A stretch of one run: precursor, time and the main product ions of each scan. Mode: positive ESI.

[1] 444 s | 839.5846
89.0625 | 1%
133.0878 | 1%
177.1139 | 1%
835.6370 | 1%
836.6349 | 1%
837.5637 | 1%
839.5840 | 100%

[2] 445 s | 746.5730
71.0883 | 6%
85.1036 | 9%
87.0462 | 4%
89.0618 | 54%
113.1337 | 8%
117.0928 | 9%
127.1490 | 8%
131.0715 | 6%
133.0880 | 100%
134.0911 | 6%
161.1175 | 5%
175.0981 | 9%
177.1143 | 63%
178.1192 | 6%
183.2134 | 17%
221.1417 | 13%
227.2406 | 6%
265.1700 | 7%
271.2674 | 8%
315.2937 | 9%
383.1985 | 5%
435.0967 | 6%
547.3405 | 8%
729.5510 | 19%
730.5540 | 11%
743.4687 | 17%
744.4714 | 6%
746.5768 | 57%

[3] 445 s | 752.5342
751.5297 | 100%
752.5336 | 37%

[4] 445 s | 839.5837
89.0619 | 1%
133.0887 | 1%
177.1142 | 1%
348.2480 | 2%
348.7461 | 1%
501.2698 | 1%
835.6285 | 1%
836.6349 | 1%
837.5385 | 1%
839.5831 | 100%

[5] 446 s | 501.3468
105.0359 | 3%
215.0471 | 2%
233.0603 | 1%
261.1187 | 1%
267.0562 | 1%
311.1926 | 2%
319.1384 | 2%
327.1364 | 1%
329.2037 | 2%
334.1032 | 1%
341.1720 | 2%
343.1360 | 1%
345.1487 | 1%
355.2234 | 1%
371.1252 | 3%
372.1367 | 1%
401.2133 | 1%
427.1859 | 2%
443.3432 | 6%
444.3454 | 3%
445.2046 | 5%
446.2085 | 1%
497.8277 | 1%
498.3307 | 6%
498.8379 | 2%
499.3281 | 1%
499.3682 | 1%
501.3471 | 100%

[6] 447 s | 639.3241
89.0621 | 5%
133.0888 | 8%
177.1147 | 3%
183.2132 | 1%
269.1417 | 1%
325.2035 | 100%
326.2067 | 19%
327.2091 | 2%
337.1093 | 76%
338.1138 | 18%
339.1154 | 2%
591.3839 | 1%
636.4284 | 4%
637.4323 | 2%

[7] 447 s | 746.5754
85.1036 | 9%
87.0442 | 5%
89.0614 | 35%
117.0944 | 7%
127.1493 | 5%
131.0728 | 8%
133.0877 | 83%
134.0915 | 7%
141.1664 | 5%
177.1153 | 48%
178.1164 | 4%
183.2138 | 19%
184.0749 | 6%
221.1418 | 9%
227.2411 | 6%
265.1672 | 5%
271.2648 | 8%
315.2927 | 6%
389.1777 | 3%
445.2412 | 100%
446.2461 | 21%
447.2482 | 6%
547.3403 | 9%
729.5479 | 17%
730.5535 | 7%
743.4628 | 16%
744.4699 | 11%
746.5754 | 37%

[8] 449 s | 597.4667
85.1034 | 9%
87.0454 | 8%
89.0617 | 54%
95.0884 | 6%
97.1024 | 7%
99.1186 | 10%
113.1336 | 6%
117.0924 | 7%
127.1501 | 6%
131.0719 | 7%
133.0877 | 100%
141.1661 | 9%
175.1010 | 6%
177.1146 | 42%
183.2155 | 12%
221.1416 | 10%
227.2386 | 6%
263.2393 | 7%
274.0388 | 5%
281.2493 | 7%
299.2621 | 6%
315.2940 | 7%
384.2475 | 10%
384.7531 | 6%
445.2431 | 8%
446.2395 | 6%
595.2632 | 9%
595.3672 | 11%

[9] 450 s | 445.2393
159.0210 | 1%
177.0314 | 4%
179.0702 | 14%
180.0724 | 1%
197.0803 | 1%
231.0426 | 1%
259.0382 | 11%
277.0478 | 1%
287.1053 | 3%
289.1212 | 1%
315.1013 | 14%
316.1046 | 2%
333.1122 | 9%
334.1155 | 1%
343.1685 | 3%
345.1850 | 1%
371.1644 | 4%
389.1756 | 19%
390.1795 | 3%
443.3411 | 100%
445.2389 | 41%

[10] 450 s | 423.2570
134.9862 | 9%
152.9967 | 48%
154.0006 | 1%
162.9812 | 34%
163.9845 | 2%
171.0077 | 2%
180.9919 | 100%
181.9955 | 5%
182.9957 | 1%
199.0031 | 18%
237.0559 | 5%
255.0653 | 1%
311.1293 | 2%

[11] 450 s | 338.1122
109.0993 | 6%
142.1620 | 14%
154.1267 | 6%
161.0662 | 12%
172.1350 | 7%
183.0843 | 9%
207.0574 | 13%
233.0708 | 8%
247.0830 | 7%
251.0854 | 11%
263.2425 | 7%
277.0984 | 15%
280.2663 | 59%
281.2689 | 6%
298.2787 | 100%
299.2805 | 11%
318.2106 | 9%
338.1146 | 30%

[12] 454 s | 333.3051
81.0720 | 6%
85.1024 | 4%
89.0627 | 8%
105.0358 | 42%
149.0624 | 100%
150.0667 | 13%
240.2708 | 4%

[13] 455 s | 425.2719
134.9851 | 14%
152.9957 | 73%
162.9819 | 37%
180.9924 | 100%
181.9976 | 10%
199.0033 | 19%
237.0536 | 5%
337.2080 | 6%
425.2725 | 16%

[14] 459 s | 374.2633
67.0578 | 3%
81.0713 | 7%
89.0614 | 3%
93.0735 | 4%
95.0875 | 10%
109.1031 | 6%
119.0857 | 4%
121.1039 | 5%
123.1188 | 4%
131.0029 | 25%
133.1029 | 3%
137.1351 | 3%
147.1215 | 3%
149.0137 | 27%
149.0619 | 4%
153.1301 | 3%
161.1337 | 4%
167.0240 | 22%
197.1225 | 10%
206.1246 | 4%
223.0547 | 3%
263.2396 | 4%
319.1988 | 12%
320.2006 | 5%
337.2092 | 100%
338.2107 | 16%
355.2199 | 13%
356.2214 | 3%

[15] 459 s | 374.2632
81.0725 | 8%
93.0730 | 5%
95.0868 | 9%
107.0859 | 3%
109.1029 | 6%
112.0304 | 3%
119.0873 | 3%
121.0661 | 3%
123.1188 | 6%
131.0037 | 23%
133.1004 | 4%
149.0140 | 33%
149.0626 | 4%
149.1347 | 3%
161.1334 | 3%
167.0243 | 18%
197.1209 | 10%
206.1261 | 8%
223.0534 | 3%
245.2306 | 3%
263.2393 | 5%
319.2012 | 14%
320.1995 | 4%
337.2094 | 100%
338.2126 | 17%
339.2210 | 2%
355.2184 | 11%
374.2620 | 3%

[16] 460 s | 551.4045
89.0563 | 3%
95.0875 | 6%
109.1044 | 4%
123.1186 | 4%
131.0045 | 10%
135.1185 | 3%
149.0142 | 22%
167.0239 | 12%
177.1134 | 4%
197.1213 | 22%
206.1271 | 25%
243.1450 | 16%
263.2404 | 6%
319.1989 | 16%
337.1163 | 3%
337.2088 | 59%
337.2778 | 7%
338.1133 | 3%
338.2107 | 14%
355.2200 | 14%
374.2632 | 100%
374.7646 | 46%
375.2668 | 12%
376.2615 | 4%
393.2354 | 5%
548.3606 | 7%
548.8644 | 5%
549.3625 | 5%

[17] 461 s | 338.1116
95.0841 | 11%
109.1018 | 18%
121.1038 | 13%
123.1182 | 13%
131.0017 | 22%
133.1013 | 11%
149.0144 | 17%
185.0290 | 10%
317.1888 | 15%
335.1933 | 11%
338.1115 | 100%

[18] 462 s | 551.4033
81.0703 | 7%
89.0620 | 6%
95.0849 | 8%
121.0360 | 5%
123.1172 | 5%
131.0031 | 13%
133.0884 | 7%
149.0127 | 11%
167.0266 | 9%
197.1223 | 29%
206.1263 | 25%
223.0519 | 8%
243.1449 | 21%
263.2406 | 14%
319.2017 | 13%
337.1112 | 14%
337.2088 | 71%
338.1169 | 7%
338.2107 | 19%
355.2182 | 10%
374.2632 | 100%
374.7671 | 52%
375.2648 | 10%
393.2364 | 9%
494.0114 | 6%
548.3546 | 7%
548.8630 | 5%
549.3533 | 9%

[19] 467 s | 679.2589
184.0745 | 1%
195.1036 | 1%
337.0453 | 1%
337.1084 | 52%
338.1122 | 10%
339.1198 | 1%
365.1403 | 100%
366.1433 | 19%
367.1478 | 3%
478.3353 | 2%
677.4906 | 28%

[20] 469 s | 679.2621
184.0740 | 3%
337.1083 | 46%
338.1107 | 9%
339.1148 | 2%
365.1410 | 100%
366.1446 | 25%
367.1479 | 2%
478.3288 | 1%
677.4895 | 25%

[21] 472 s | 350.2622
84.0178 | 4%
85.1029 | 5%
93.0228 | 16%
95.0868 | 12%
99.0221 | 10%
100.9931 | 3%
112.0296 | 70%
121.0344 | 13%
123.1151 | 3%
131.0030 | 36%
149.0146 | 59%
150.0186 | 4%
167.0252 | 33%
185.0383 | 5%
223.0513 | 56%
225.0538 | 4%
231.1465 | 10%
241.0671 | 4%
295.1964 | 10%
313.2079 | 46%
313.2755 | 4%
331.2196 | 100%
332.2241 | 22%
350.2625 | 4%

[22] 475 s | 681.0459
112.0298 | 4%
184.0749 | 2%
223.0523 | 2%
231.1452 | 14%
240.1487 | 1%
243.0997 | 1%
313.2085 | 2%
313.2792 | 1%
331.2220 | 4%
337.1095 | 47%
338.1124 | 5%
339.1128 | 1%
350.2626 | 33%
350.7656 | 18%
351.2664 | 5%
352.2553 | 1%
353.2700 | 94%
354.2719 | 11%
365.1406 | 100%
366.1433 | 22%
367.1472 | 3%
387.2434 | 3%
478.3367 | 1%
515.3976 | 1%
677.4906 | 9%
678.4915 | 6%
679.4299 | 1%
679.5039 | 2%

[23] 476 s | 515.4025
112.0292 | 18%
121.0360 | 6%
131.0025 | 9%
149.0129 | 13%
167.0230 | 4%
223.0518 | 32%
224.0546 | 4%
231.1449 | 44%
232.1485 | 4%
240.1507 | 13%
295.1941 | 6%
313.2074 | 18%
313.2777 | 7%
314.2126 | 5%
331.2200 | 42%
332.2245 | 7%
349.2269 | 6%
350.2619 | 100%
350.7638 | 50%
351.2677 | 12%
351.7669 | 5%
359.2705 | 4%
359.7690 | 4%
369.2352 | 5%
387.2464 | 25%
388.2484 | 8%
405.2559 | 13%
515.3949 | 10%

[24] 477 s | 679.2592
223.0507 | 2%
231.1459 | 9%
240.1504 | 2%
313.2769 | 1%
331.2187 | 2%
350.2621 | 51%
350.7642 | 21%
351.2659 | 5%
351.7661 | 1%
353.2702 | 100%
354.2740 | 8%
359.2673 | 2%
365.1403 | 2%
370.7747 | 1%
387.2470 | 3%
405.2559 | 2%
515.3998 | 1%
677.4901 | 1%

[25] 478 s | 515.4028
85.1029 | 4%
95.0870 | 4%
112.0297 | 19%
121.0353 | 7%
131.0034 | 7%
149.0147 | 16%
167.0244 | 8%
223.0512 | 31%
224.0529 | 4%
231.1455 | 55%
239.2366 | 4%
240.1518 | 11%
295.1969 | 5%
313.2089 | 21%
313.2762 | 11%
331.2184 | 58%
332.2201 | 9%
333.2189 | 4%
349.2308 | 4%
350.2625 | 100%
350.7628 | 54%
351.2660 | 10%
359.2691 | 3%
369.2381 | 4%
387.2470 | 32%
388.2501 | 6%
405.2556 | 15%
406.2611 | 4%

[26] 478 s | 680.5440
231.1456 | 6%
240.1512 | 1%
331.2193 | 2%
337.1086 | 1%
350.2624 | 34%
350.7638 | 15%
351.2655 | 3%
353.2700 | 100%
354.2736 | 14%
359.2668 | 1%
365.1398 | 3%
387.2462 | 2%

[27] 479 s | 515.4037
85.1023 | 5%
95.0865 | 8%
112.0289 | 24%
121.0348 | 6%
123.1172 | 4%
131.0037 | 11%
149.0148 | 13%
167.0266 | 12%
223.0510 | 41%
231.1460 | 69%
239.2364 | 5%
240.1500 | 13%
295.1984 | 11%
313.2094 | 20%
313.2763 | 9%
331.2198 | 51%
332.2215 | 11%
349.2309 | 4%
350.2618 | 100%
350.7647 | 58%
351.2672 | 11%
352.2534 | 4%
369.2324 | 4%
370.7783 | 8%
387.2475 | 32%
388.2509 | 7%
405.2578 | 21%
515.4004 | 9%

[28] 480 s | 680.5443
112.0296 | 1%
231.1454 | 6%
240.1507 | 1%
331.2188 | 2%
337.1078 | 4%
350.2624 | 31%
350.7649 | 15%
351.2646 | 3%
353.2704 | 100%
354.2735 | 15%
365.1391 | 10%
366.1436 | 2%
387.2485 | 2%

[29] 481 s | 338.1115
67.0553 | 12%
69.0724 | 26%
81.0727 | 29%
83.0880 | 21%
93.0718 | 14%
95.0873 | 31%
97.0663 | 14%
97.1014 | 17%
107.0857 | 14%
109.1021 | 19%
121.1040 | 14%
123.1191 | 12%
135.1205 | 38%
265.2579 | 13%
331.2184 | 13%
338.1115 | 100%

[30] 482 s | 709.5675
112.0282 | 2%
121.0344 | 1%
184.0726 | 3%
223.0525 | 1%
231.1466 | 11%
240.1516 | 2%
244.1547 | 5%
313.2058 | 1%
313.2760 | 1%
339.2276 | 2%
350.2630 | 8%
350.7618 | 3%
353.2704 | 100%
354.2737 | 20%
355.1913 | 2%
355.2779 | 3%
363.2707 | 28%
363.7726 | 12%
364.2738 | 5%
364.7750 | 1%
365.1402 | 11%
366.1426 | 3%
376.2778 | 8%
376.7804 | 4%
379.2861 | 74%
380.2906 | 18%
381.2932 | 2%
387.2467 | 2%

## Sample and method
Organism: Homo sapiens
Acquired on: maXis
Preparation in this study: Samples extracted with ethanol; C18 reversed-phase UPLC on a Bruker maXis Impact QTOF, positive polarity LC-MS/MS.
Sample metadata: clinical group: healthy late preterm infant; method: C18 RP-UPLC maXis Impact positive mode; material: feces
